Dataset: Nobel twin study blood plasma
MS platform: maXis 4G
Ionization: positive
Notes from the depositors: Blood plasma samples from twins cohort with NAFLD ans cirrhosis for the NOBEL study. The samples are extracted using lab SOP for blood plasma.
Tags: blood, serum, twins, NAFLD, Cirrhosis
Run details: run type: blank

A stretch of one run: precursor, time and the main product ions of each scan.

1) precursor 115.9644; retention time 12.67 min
115.0746=0.126
115.9649=1.000
116.0850=0.123

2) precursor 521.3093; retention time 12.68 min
167.0570=0.062
207.0316=0.061
223.0656=0.142
281.0546=0.059
299.0597=0.250
301.0584=0.055
431.2526=0.062
476.4042=0.057
508.3002=0.052
521.3109=1.000

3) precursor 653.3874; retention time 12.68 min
80.9474=0.056
169.0431=0.055
172.0167=0.074
251.1954=0.055
276.1575=0.057
321.1802=0.060
344.9397=0.055
576.4937=0.056
651.3660=0.056
653.3837=1.000

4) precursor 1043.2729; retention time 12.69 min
149.0448=0.416
221.0858=0.351
225.0440=0.365
239.0960=0.854
299.0616=1.000
300.0624=0.447
301.0622=0.489
355.0729=0.989
356.0707=0.626
357.0696=0.769

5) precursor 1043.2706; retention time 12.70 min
225.0427=0.364
239.0956=0.714
240.0978=0.336
281.0510=0.325
299.0621=0.875
300.0639=0.421
301.0613=0.318
355.0710=1.000
356.0736=0.576
357.0697=0.544

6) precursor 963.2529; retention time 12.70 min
221.0871=0.246
239.0994=0.495
285.0090=0.223
299.0602=1.000
355.0722=0.464
356.0792=0.219
359.0238=0.388
429.0956=0.593
431.0914=0.217
503.1049=0.214

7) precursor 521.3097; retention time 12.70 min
90.9779=0.058
147.0655=0.068
149.0467=0.060
207.0368=0.067
223.0654=0.135
299.0587=0.128
300.0555=0.083
301.0581=0.063
416.0401=0.063
521.3091=1.000

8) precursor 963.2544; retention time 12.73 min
149.0434=0.394
167.0594=0.308
225.0457=0.671
239.0975=0.378
281.0494=0.439
299.0625=1.000
300.0594=0.568
355.0679=0.772
429.0884=0.605
503.1154=0.350

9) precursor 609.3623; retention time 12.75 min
124.0887=0.049
149.0487=0.056
199.0566=0.072
223.0647=0.047
225.0438=0.057
285.0082=0.062
302.8332=0.047
310.3053=0.073
371.1059=0.058
609.3654=1.000

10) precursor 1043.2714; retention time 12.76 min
149.0446=0.335
225.0434=0.319
239.0960=0.717
299.0623=1.000
300.0664=0.334
355.0705=0.942
356.0706=0.496
357.0694=0.704
429.0899=0.389
431.0881=0.386

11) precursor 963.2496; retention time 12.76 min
149.0448=0.473
225.0440=0.425
239.0967=0.732
299.0639=1.000
300.0642=0.338
355.0718=0.676
359.0275=0.251
429.0833=0.422
430.0971=0.352
431.0884=0.360

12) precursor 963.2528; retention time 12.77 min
149.0445=0.628
225.0439=0.435
239.0957=0.726
281.0515=0.324
285.0115=0.227
299.0605=1.000
355.0722=0.431
359.0305=0.465
429.0873=0.768
430.0898=0.269

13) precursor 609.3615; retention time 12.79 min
191.1815=0.058
268.9751=0.060
355.0675=0.107
356.0682=0.096
371.1057=0.055
372.0991=0.081
439.2543=0.051
562.0878=0.050
563.3605=0.048
609.3602=1.000

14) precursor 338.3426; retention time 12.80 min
99.0438=0.168
114.0910=0.461
137.1429=0.168
147.1175=0.183
165.0499=0.188
192.0666=0.178
205.1214=0.183
303.3072=0.260
336.1132=0.168
338.3456=1.000

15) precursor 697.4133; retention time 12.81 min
167.1113=0.068
232.0545=0.070
299.1998=0.065
311.1425=0.079
355.0689=0.093
461.3212=0.089
618.2274=0.078
694.6122=0.087
695.4609=0.073
697.4153=1.000

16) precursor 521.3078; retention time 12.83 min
167.0578=0.088
190.9982=0.048
223.0657=0.096
225.0450=0.149
299.0645=0.218
300.0635=0.093
344.9777=0.084
505.4484=0.060
519.2340=0.049
521.3090=1.000

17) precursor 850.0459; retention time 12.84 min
184.0746=0.072
317.9424=0.033
371.1063=0.056
445.1142=0.045
655.9814=0.030
675.9843=0.033
807.9995=1.000
808.9999=0.198
850.0457=0.115

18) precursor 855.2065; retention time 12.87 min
184.0728=0.198
225.0459=0.153
355.0742=0.131
371.1028=0.269
373.0930=0.165
447.1146=0.143
492.8687=0.133
676.9948=0.153
809.0013=0.354
855.2069=1.000

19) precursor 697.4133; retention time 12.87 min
185.0641=0.068
185.1360=0.053
190.8991=0.106
265.1531=0.060
271.1175=0.061
271.1534=0.084
691.8335=0.050
694.6025=0.065
695.3680=0.054
697.4170=1.000

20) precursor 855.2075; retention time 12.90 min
184.0760=0.172
266.9961=0.174
281.1383=0.139
285.0134=0.258
299.0630=0.219
355.0735=0.145
357.0630=0.141
373.1028=0.131
853.6935=0.133
855.2113=1.000

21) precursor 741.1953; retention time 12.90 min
149.0446=0.252
225.0448=0.308
239.0995=0.421
281.0542=0.344
299.0614=1.000
300.0640=0.458
359.0307=0.358
429.0866=0.361
503.1067=0.460
504.1115=0.237

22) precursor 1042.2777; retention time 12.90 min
167.0553=0.261
225.0437=0.297
239.0951=0.701
285.0107=0.253
299.0622=1.000
300.0633=0.314
355.0692=0.672
356.0710=0.421
357.0698=0.537
359.0268=0.258

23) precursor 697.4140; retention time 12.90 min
123.1184=0.078
227.1233=0.087
265.0206=0.080
317.1639=0.087
341.1578=0.106
371.1097=0.093
375.1612=0.119
387.2491=0.100
537.3254=0.109
697.4189=1.000

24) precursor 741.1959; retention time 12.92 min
167.0550=0.264
225.0446=0.302
239.0954=0.307
281.0512=0.368
299.0639=1.000
300.0657=0.326
355.0703=0.244
359.0271=0.289
429.0883=0.388
503.1082=0.416

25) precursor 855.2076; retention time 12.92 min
285.0158=0.076
299.0642=0.097
355.0709=0.209
356.0728=0.128
359.0264=0.116
371.1030=0.158
447.1214=0.092
809.0099=0.246
810.0054=0.170
855.2080=1.000

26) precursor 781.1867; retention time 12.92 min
184.0727=0.213
299.0613=0.135
357.0651=0.182
446.1151=0.133
449.9666=0.135
693.9932=0.795
695.0065=0.203
736.0406=0.233
778.0853=0.181
781.1875=1.000

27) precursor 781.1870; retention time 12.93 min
184.0764=0.100
223.0623=0.105
285.0116=0.061
299.0704=0.068
356.0738=0.062
372.1049=0.061
373.0997=0.069
693.9865=0.370
736.0347=0.104
781.1876=1.000

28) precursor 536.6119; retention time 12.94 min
225.0428=0.024
249.8122=0.020
253.0389=0.020
282.2782=0.125
284.3322=0.024
286.0052=0.020
355.0762=0.018
499.4636=0.020
521.2044=0.019
536.6124=1.000

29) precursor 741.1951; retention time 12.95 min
149.0451=0.243
167.0550=0.217
239.0956=0.215
281.0508=0.240
299.0619=1.000
300.0648=0.227
355.0725=0.206
359.0296=0.272
429.0897=0.229
503.1092=0.307

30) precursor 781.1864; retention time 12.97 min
184.0757=0.194
268.9946=0.093
285.0114=0.134
299.0594=0.101
355.0749=0.133
446.1270=0.084
693.9861=0.579
694.9977=0.271
736.0397=0.201
781.1884=1.000

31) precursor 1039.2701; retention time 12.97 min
149.0462=0.275
167.0551=0.280
239.0977=0.658
299.0620=0.703
355.0704=1.000
356.0726=0.456
357.0681=0.258
371.1058=0.266
429.0922=0.726
503.1059=0.402

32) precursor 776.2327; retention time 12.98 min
184.0742=0.211
207.0322=0.080
225.0459=0.101
281.0534=0.117
299.0600=0.194
371.1048=0.180
693.9958=1.000
694.9964=0.121
736.0323=0.240
774.6424=0.106

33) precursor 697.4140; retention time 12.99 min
177.1168=0.060
211.0331=0.072
382.1891=0.074
389.1785=0.063
461.3352=0.068
651.4473=0.060
659.5923=0.063
660.8036=0.074
694.6246=0.114
697.4116=1.000

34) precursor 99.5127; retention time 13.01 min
78.9989=0.091
83.9986=0.082
88.0042=0.184
89.0015=0.203
97.0102=1.000
98.0073=0.089

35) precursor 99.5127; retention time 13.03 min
79.9956=0.079
84.9954=0.076
88.0048=0.635
97.0104=1.000
98.0094=0.172

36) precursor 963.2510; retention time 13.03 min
225.0432=0.470
239.0970=0.661
266.9986=0.252
299.0625=1.000
300.0682=0.293
355.0715=0.565
359.0288=0.260
429.0890=0.755
430.0889=0.321
503.1074=0.453

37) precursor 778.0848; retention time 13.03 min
184.0738=0.188
208.9256=0.060
223.0658=0.069
244.9252=0.072
561.9726=0.119
693.9921=1.000
694.9982=0.249
736.0372=0.282
737.0453=0.177
778.0813=0.097

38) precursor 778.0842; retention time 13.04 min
167.0545=0.064
184.0740=0.174
244.9243=0.065
246.9193=0.061
609.3746=0.066
693.9872=1.000
694.9921=0.189
736.0384=0.185
737.0462=0.110
775.6688=0.059

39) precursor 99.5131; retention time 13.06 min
79.0000=0.211
81.0338=0.064
83.9970=0.131
88.0060=0.687
89.0020=0.080
97.0110=1.000
98.0067=0.329

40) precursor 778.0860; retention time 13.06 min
184.0735=0.072
243.9424=0.065
285.0146=0.053
449.9579=0.096
561.9703=0.204
693.9908=1.000
695.0061=0.173
695.9868=0.048
736.0350=0.220
774.6432=0.075

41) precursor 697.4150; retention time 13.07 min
119.0845=0.059
153.1620=0.059
190.9041=0.199
225.0400=0.132
239.0844=0.085
283.0371=0.070
299.0577=0.089
675.5894=0.068
695.4839=0.084
697.4104=1.000

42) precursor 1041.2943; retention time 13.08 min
149.0445=0.354
221.0863=0.371
239.0977=0.590
281.0529=0.295
299.0635=0.845
355.0692=1.000
356.0739=0.388
357.0677=0.272
359.0283=0.283
429.0892=0.652

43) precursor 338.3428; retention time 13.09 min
124.0753=0.197
128.1080=0.291
133.1055=0.261
136.1229=0.246
153.1613=0.266
179.1812=0.207
180.1188=0.301
254.2310=0.207
279.1313=0.207
338.3449=1.000

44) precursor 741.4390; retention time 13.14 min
149.0449=0.177
207.0284=0.108
225.0478=0.125
249.1228=0.120
299.0636=0.406
355.0701=0.213
359.0282=0.135
371.1046=0.149
430.0864=0.125
741.4390=1.000

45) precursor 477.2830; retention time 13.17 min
109.0490=0.044
113.0618=0.044
137.0090=0.067
141.0929=0.053
188.9043=0.053
189.0242=0.040
203.0764=0.051
293.1339=0.060
332.0135=0.042
477.2828=1.000

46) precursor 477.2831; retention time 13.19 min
75.8867=0.067
85.0642=0.059
95.0856=0.055
201.1239=0.050
251.0518=0.084
365.1597=0.067
461.4507=0.052
475.2269=0.077
475.4094=0.052
477.2815=1.000

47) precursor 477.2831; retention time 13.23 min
121.0131=0.170
121.1014=0.079
170.9998=0.085
253.0527=0.079
390.2020=0.096
403.3245=0.085
419.3091=0.085
475.2455=0.110
475.4036=0.133
477.2849=1.000

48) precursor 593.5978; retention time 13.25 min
123.0437=0.264
183.0571=0.219
225.0404=0.252
297.0900=0.317
299.0630=0.561
309.3229=0.301
310.3098=1.000
311.3099=0.439
355.0652=0.358
593.6030=0.679

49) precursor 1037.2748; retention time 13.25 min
149.0432=0.308
239.0950=0.325
240.1035=0.242
299.0590=0.390
300.0595=0.328
355.0736=1.000
357.0699=0.496
359.0259=0.328
429.0961=0.393
430.0792=0.279

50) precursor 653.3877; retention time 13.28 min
90.9768=0.060
117.1171=0.045
140.0465=0.053
268.8273=0.048
296.9553=0.040
321.2408=0.039
374.1826=0.044
639.3583=0.041
651.5103=0.046
653.3851=1.000

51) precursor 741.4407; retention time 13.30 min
214.0802=0.090
225.0448=0.160
285.0066=0.114
299.0590=0.157
300.0580=0.120
326.9640=0.113
359.0370=0.121
415.0278=0.126
503.1093=0.127
741.4374=1.000

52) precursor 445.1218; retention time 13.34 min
167.0546=0.185
223.0645=0.294
224.0685=0.229
225.0436=0.485
226.0402=0.241
341.0197=0.203
359.0301=1.000
360.0240=0.291
361.0328=0.273
429.0890=0.400

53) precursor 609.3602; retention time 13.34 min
75.0271=0.023
221.2324=0.020
223.0621=0.020
310.3146=0.027
329.3234=0.037
372.1009=0.024
593.3287=0.033
606.4872=0.021
606.6011=0.027
609.3591=1.000

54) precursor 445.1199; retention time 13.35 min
167.0565=0.297
223.0635=0.488
225.0438=0.605
341.0213=0.276
359.0258=1.000
360.0347=0.711
429.0956=0.630
430.0873=0.370
443.2961=0.390
445.1189=0.443

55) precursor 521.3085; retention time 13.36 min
149.0470=0.072
207.0347=0.051
223.0667=0.164
225.0430=0.111
281.0480=0.067
299.0601=0.261
301.0628=0.048
344.9765=0.063
359.0333=0.056
521.3092=1.000

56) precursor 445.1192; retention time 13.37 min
91.0605=0.290
149.0449=0.561
207.0328=0.428
223.0639=0.509
225.0432=0.352
359.0296=1.000
360.0284=0.317
429.0891=0.239
430.0903=0.233
443.3013=0.325

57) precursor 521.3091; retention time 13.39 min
149.0455=0.076
153.0041=0.046
167.0580=0.045
223.0640=0.163
225.0371=0.091
281.0480=0.050
299.0649=0.138
344.9832=0.056
503.1163=0.059
521.3071=1.000

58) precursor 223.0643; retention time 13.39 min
109.0969=0.963
138.9738=1.000
143.9609=0.611
156.9753=0.611
161.1303=0.834
169.9539=0.611
200.9758=0.667
210.0097=0.667
221.1209=0.630
223.0644=0.963

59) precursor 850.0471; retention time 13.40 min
227.9289=0.036
675.9794=0.044
808.0021=1.000
809.0034=0.209
810.0042=0.039
850.0530=0.149

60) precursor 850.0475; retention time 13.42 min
212.9165=0.040
245.9382=0.076
246.9183=0.041
248.9159=0.054
355.0700=0.045
655.9766=0.043
675.9792=0.128
808.0017=1.000
809.0032=0.151
850.0453=0.152

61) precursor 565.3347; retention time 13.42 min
90.9745=0.033
215.0143=0.030
281.2947=0.063
282.2795=0.360
283.2862=0.054
299.3061=0.069
309.3300=0.052
310.3076=0.320
327.3409=0.041
565.3330=1.000

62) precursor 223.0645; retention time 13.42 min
137.9675=0.383
139.9428=0.518
143.9673=0.469
153.9608=0.395
169.9529=0.518
198.1960=0.482
200.9755=1.000
201.9722=0.420
202.0996=0.494
223.0649=0.494

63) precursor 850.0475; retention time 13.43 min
245.9342=0.038
675.9781=0.043
808.0017=1.000
809.0046=0.164
850.0436=0.127

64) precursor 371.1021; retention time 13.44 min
281.0538=0.108
284.8139=0.091
285.0110=0.094
286.0088=0.203
299.0645=0.110
303.0196=0.101
355.0732=1.000
356.0733=0.232
357.0651=0.117
369.4245=0.168

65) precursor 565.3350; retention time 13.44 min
281.2954=0.069
282.2772=0.216
283.2812=0.070
299.3084=0.063
309.3249=0.030
310.3107=0.270
311.3190=0.060
327.3335=0.083
563.3853=0.028
565.3366=1.000

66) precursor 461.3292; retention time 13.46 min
190.9050=0.157
194.0216=0.142
194.0758=0.140
209.0042=0.140
211.0263=0.436
223.0639=0.137
225.0430=0.399
227.0230=0.712
393.1846=0.151
461.3299=1.000

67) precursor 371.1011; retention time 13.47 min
91.0542=0.095
167.0578=0.093
267.0026=0.301
285.0084=0.502
286.0118=0.348
355.0249=0.095
355.0709=1.000
356.0699=0.300
357.0704=0.223
371.0993=0.131

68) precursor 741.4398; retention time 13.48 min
149.0450=0.252
281.0515=0.186
286.0105=0.201
299.0628=0.468
355.0695=0.441
371.0991=0.294
372.1082=0.155
373.1083=0.196
429.0898=0.211
741.4404=1.000

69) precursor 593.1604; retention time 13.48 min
184.8879=0.302
268.0034=0.280
281.0538=0.578
285.0096=0.626
297.0887=0.311
299.0645=1.000
300.0648=0.333
309.3235=0.578
310.3086=0.520
355.0691=0.489

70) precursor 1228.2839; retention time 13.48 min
293.1642=0.172
300.0717=0.277
357.0707=0.125
384.9740=0.125
431.0918=0.139
677.2355=0.125
1063.2024=0.119
1213.6849=0.125
1216.3053=0.119
1228.2904=1.000

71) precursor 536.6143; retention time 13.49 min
190.9002=0.031
281.2975=0.036
282.2821=0.089
283.0302=0.022
283.2804=0.032
284.3321=0.029
371.0974=0.028
421.2391=0.029
475.3009=0.027
536.6144=1.000

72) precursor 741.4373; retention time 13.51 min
149.0446=0.149
167.0568=0.146
281.0517=0.223
299.0620=0.510
355.0721=0.399
356.0741=0.155
359.0352=0.181
371.1011=0.402
429.0903=0.146
741.4458=1.000

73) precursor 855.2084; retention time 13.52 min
223.0645=0.329
282.0486=0.224
301.0596=0.222
355.0715=0.294
356.0772=0.275
371.1023=0.296
372.1033=0.213
430.0917=0.248
809.0144=0.306
855.2007=1.000

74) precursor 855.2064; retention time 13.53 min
207.0331=0.315
299.0610=0.500
355.0708=0.393
357.0705=0.537
371.1021=0.437
372.1068=0.790
373.1068=0.463
809.0087=0.668
810.0040=0.395
855.2050=1.000

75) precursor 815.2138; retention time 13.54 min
149.0445=0.140
184.0741=0.682
225.0411=0.162
239.0952=0.378
281.0530=0.217
299.0618=0.618
300.0623=0.136
355.0712=1.000
356.0710=0.289
357.0690=0.165

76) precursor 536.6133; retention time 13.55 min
267.0415=0.037
281.0467=0.030
282.2814=0.227
283.0311=0.070
283.2839=0.062
284.0274=0.043
299.0638=0.067
299.2999=0.029
489.8100=0.046
536.6107=1.000

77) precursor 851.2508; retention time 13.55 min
285.0105=0.129
299.0621=0.125
355.0703=0.318
356.0706=0.175
359.0288=0.154
371.1018=0.334
372.1009=0.156
445.1204=0.191
808.0005=1.000
809.0089=0.183

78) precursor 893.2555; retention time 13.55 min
225.0434=0.391
239.0919=0.286
267.0001=0.423
285.0092=0.629
299.0617=0.456
355.0697=1.000
356.0725=0.311
359.0305=0.302
371.0994=0.327
445.1217=0.301

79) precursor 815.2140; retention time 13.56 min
149.0461=0.166
184.0744=0.563
239.0968=0.317
281.0537=0.160
299.0626=0.502
300.0633=0.149
355.0711=1.000
356.0706=0.383
357.0697=0.254
813.6865=0.148

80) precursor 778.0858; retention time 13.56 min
184.0723=0.132
223.0630=0.137
317.9427=0.200
469.9615=0.081
561.9816=0.098
693.9894=1.000
694.9974=0.251
736.0427=0.485
737.0510=0.097
778.0875=0.132

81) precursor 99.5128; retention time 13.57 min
79.9975=0.116
88.0053=1.000
94.0003=0.100
97.0104=0.903
98.0071=0.913

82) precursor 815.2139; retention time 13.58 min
184.0741=1.000
239.0973=0.296
281.0514=0.146
299.0622=0.363
300.0637=0.185
355.0722=0.929
356.0721=0.384
357.0688=0.181
503.1088=0.157
813.6860=0.222

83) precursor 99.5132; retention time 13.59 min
78.9992=0.101
88.0025=0.148
88.9995=0.096
97.0105=1.000
98.0058=0.197

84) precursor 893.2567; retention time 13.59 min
149.0435=0.548
150.0456=0.436
167.0553=0.629
266.9999=1.000
299.0613=0.645
356.0752=0.629
359.0268=0.629
371.1041=0.512
372.1013=0.541
445.1192=0.516

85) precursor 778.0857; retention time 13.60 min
243.9461=0.056
245.9403=0.071
317.9445=0.046
449.9592=0.060
561.9712=0.130
693.9911=1.000
694.9924=0.151
736.0384=0.477
737.0454=0.136
778.0874=0.102

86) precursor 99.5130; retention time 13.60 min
78.9997=0.438
88.0041=0.563
97.0092=1.000

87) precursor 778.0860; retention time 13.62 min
132.9946=0.054
223.0661=0.048
243.9396=0.056
429.9472=0.045
561.9720=0.074
693.9937=1.000
694.9870=0.077
736.0419=0.555
737.0398=0.170
778.0916=0.201

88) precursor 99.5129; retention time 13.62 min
78.9983=0.119
88.0037=0.308
89.0013=0.092
97.0107=1.000
97.0542=0.119
98.0086=0.354

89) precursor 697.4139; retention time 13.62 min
190.9055=0.103
223.0663=0.060
283.0353=0.088
297.0850=0.049
299.0613=0.085
527.1951=0.057
535.3486=0.058
695.5367=0.065
695.6027=0.053
697.4146=1.000

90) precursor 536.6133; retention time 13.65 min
209.0755=0.027
281.2934=0.026
282.2784=0.161
283.0360=0.031
283.2854=0.091
284.3389=0.070
299.3076=0.035
419.2098=0.022
489.8016=0.050
536.6118=1.000

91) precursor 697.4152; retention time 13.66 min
190.9006=0.055
208.9153=0.082
211.0293=0.076
225.0415=0.098
227.0237=0.056
297.0900=0.051
461.3271=0.112
464.2122=0.050
535.3491=0.047
697.4152=1.000

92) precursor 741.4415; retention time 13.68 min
167.0576=0.069
211.0934=0.068
225.0457=0.120
239.0974=0.125
299.0557=0.083
416.0356=0.091
429.0902=0.087
504.1149=0.084
603.5469=0.081
741.4422=1.000

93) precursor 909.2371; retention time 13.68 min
225.0412=0.403
266.9968=0.355
281.0497=0.635
285.0125=0.503
299.0618=1.000
341.0190=0.299
355.0712=0.387
359.0304=0.582
371.0966=0.487
372.1021=0.305

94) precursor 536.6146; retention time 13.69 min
281.2377=0.030
282.2798=0.462
283.0288=0.036
283.2871=0.037
286.0455=0.031
299.3050=0.133
300.3061=0.031
355.0760=0.041
471.7933=0.030
536.6125=1.000

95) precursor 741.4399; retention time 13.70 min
123.0405=0.146
283.0225=0.085
299.0605=0.110
327.9601=0.096
355.0672=0.162
356.0688=0.143
445.0544=0.087
503.0951=0.087
573.3046=0.107
741.4463=1.000

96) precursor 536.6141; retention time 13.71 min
165.0897=0.030
190.9086=0.037
281.2950=0.171
282.2816=0.594
283.2845=0.113
299.0573=0.033
299.3082=0.165
363.1653=0.031
489.8128=0.066
536.6141=1.000

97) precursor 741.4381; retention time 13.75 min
119.0876=0.099
123.0412=0.078
187.1347=0.100
209.0146=0.083
225.0422=0.080
295.1420=0.072
299.0669=0.094
301.0540=0.125
359.0359=0.105
741.4370=1.000

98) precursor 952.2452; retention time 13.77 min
225.0441=0.668
239.0971=0.543
281.0494=0.483
285.0096=0.672
299.0600=0.944
355.0726=1.000
359.0273=0.535
371.1023=0.987
429.0872=0.453
445.1256=0.724

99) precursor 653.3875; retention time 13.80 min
131.0700=0.036
137.9689=0.022
201.0721=0.021
206.0917=0.028
221.0921=0.022
228.0952=0.023
267.1215=0.023
315.1771=0.027
637.5393=0.033
653.3874=1.000

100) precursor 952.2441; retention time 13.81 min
149.0451=0.363
281.0500=0.428
299.0605=0.419
355.0702=0.546
359.0295=0.376
371.0991=1.000
372.1002=0.305
429.0876=0.345
445.1207=0.750
447.1179=0.310
